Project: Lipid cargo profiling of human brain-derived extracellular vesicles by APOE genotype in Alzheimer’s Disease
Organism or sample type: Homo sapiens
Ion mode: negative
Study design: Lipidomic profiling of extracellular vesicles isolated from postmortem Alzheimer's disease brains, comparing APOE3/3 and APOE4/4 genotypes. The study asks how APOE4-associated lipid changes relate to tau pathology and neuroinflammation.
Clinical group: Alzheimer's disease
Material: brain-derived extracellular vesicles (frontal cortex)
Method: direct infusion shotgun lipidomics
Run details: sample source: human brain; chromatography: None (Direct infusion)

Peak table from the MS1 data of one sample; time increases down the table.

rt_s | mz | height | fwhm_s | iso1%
165 | 638.369 | 7.2e4 | 4 | -
165 | 758.507 | 8.3e4 | 6 | -
165 | 781.538 | 8.1e4 | 9 | -
165 | 896.494 | 7.7e4 | 6 | -
166 | 627.533 | 7.4e4 | 5 | -
167 | 936.844 | 8.4e4 | 6 | -
168 | 696.374 | 8.6e4 | 7 | -
169 | 918.542 | 6.8e4 | 5 | -
169 | 912.569 | 7.5e4 | 7 | -
170 | 674.369 | 7.7e4 | 4 | -
171 | 954.844 | 8.5e4 | 7 | -
172 | 641.949 | 8.6e4 | 6 | -
173 | 870.515 | 8.3e4 | 18 | -
173 | 876.432 | 7.9e4 | 7 | -
173 | 674.268 | 7.9e4 | 3 | -
174 | 867.522 | 7.7e4 | 16 | -
175 | 793.559 | 8.5e4 | 5 | -
175 | 652.384 | 6.4e4 | 3 | -
176 | 930.672 | 8.0e4 | 3 | -
176 | 653.493 | 7.6e4 | 6 | -
176 | 596.321 | 8.5e4 | 4 | -
176 | 865.504 | 7.8e4 | 7 | -
177 | 813.585 | 7.5e4 | 12 | -
178 | 936.844 | 6.9e4 | 3 | -
180 | 838.597 | 8.0e4 | 7 | -
180 | 752.561 | 7.3e4 | 5 | -
181 | 754.943 | 8.6e4 | 5 | -
181 | 854.521 | 8.1e4 | 13 | -
181 | 902.936 | 7.9e4 | 3 | -
181 | 916.522 | 7.9e4 | 9 | -
181 | 763.527 | 7.5e4 | 7 | -
181 | 585.435 | 7.3e4 | 7 | -
182 | 637.356 | 6.5e4 | 4 | -
183 | 793.439 | 8.2e4 | 9 | -
184 | 954.845 | 8.6e4 | 7 | -
184 | 590.952 | 8.5e4 | 10 | -
184 | 693.446 | 8.4e4 | 4 | -
184 | 846.623 | 7.5e4 | 5 | -
184 | 837.625 | 8.6e4 | 6 | -
184 | 826.435 | 7.9e4 | 4 | -
